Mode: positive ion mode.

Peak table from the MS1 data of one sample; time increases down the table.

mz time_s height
337.270 946 4.7e1
617.567 946 2.0e1
532.373 946 1.6e1
602.551 946 4.4e1
546.491 946 3.3e1
518.463 946 2.3e1
643.575 946 2.0e1
492.457 946 1.8e1
117.959 946 1.6e1
606.583 947 5.8e1
526.521 947 4.4e1
563.528 947 4.1e1
649.623 947 3.1e1
598.604 947 2.3e1
703.670 947 1.9e1
628.571 947 3.6e1
553.543 947 3.4e1
100.013 947 2.9e1
661.625 947 2.3e1
679.674 947 2.2e1
568.567 948 5.6e1
538.524 948 5.0e1
522.493 948 4.1e1
666.663 948 3.6e1
549.510 948 3.0e1
535.482 948 2.3e1
715.200 948 2.1e1
702.685 948 1.8e1
590.554 948 5.6e1
664.658 948 4.0e1
672.619 948 3.7e1
565.544 948 3.2e1
537.511 948 2.9e1
700.642 948 2.6e1
580.568 949 7.7e1
554.558 949 5.8e1
662.633 949 4.6e1
674.629 949 2.9e1
597.602 949 2.3e1
592.575 949 6.7e1
588.542 949 4.4e1
337.276 949 4.2e1
413.264 949 2.6e1
626.650 949 2.2e1
165.994 949 1.6e1
407.334 950 5.8e1
620.601 950 5.5e1
471.245 950 5.3e1
243.884 950 5.0e1
536.504 950 4.9e1
605.568 950 3.9e1
141.980 950 3.9e1
551.530 950 3.6e1
586.514 950 3.3e1
642.561 950 3.0e1
145.954 950 2.9e1
284.907 950 2.6e1
101.008 950 1.8e1
356.189 950 4.9e1
510.493 950 3.7e1
637.385 950 3.6e1
182.189 950 3.3e1
100.011 950 2.7e1
429.315 950 1.6e1
604.567 951 5.7e1
632.598 951 5.7e1
576.545 951 5.1e1
507.266 951 4.3e1
593.578 951 4.0e1
621.591 951 3.6e1
652.643 951 3.0e1
668.599 951 2.4e1
703.671 951 2.1e1
182.960 951 5.0e1
660.632 951 4.4e1
574.524 951 3.9e1
603.545 951 3.7e1
623.615 951 3.5e1
572.509 951 2.3e1
548.503 952 5.6e1
526.522 952 3.6e1
521.475 952 2.0e1
536.514 952 5.3e1
633.589 952 4.3e1
620.608 952 4.2e1
223.990 952 2.9e1
685.613 952 2.9e1
639.649 952 2.2e1
644.602 953 4.4e1
588.533 953 4.1e1
610.613 953 3.7e1
567.558 953 3.5e1
637.635 953 3.4e1
674.652 953 3.4e1
645.588 953 3.0e1
640.669 953 1.6e1
579.555 953 4.9e1
662.646 953 4.6e1
524.505 954 5.4e1
664.659 954 4.1e1
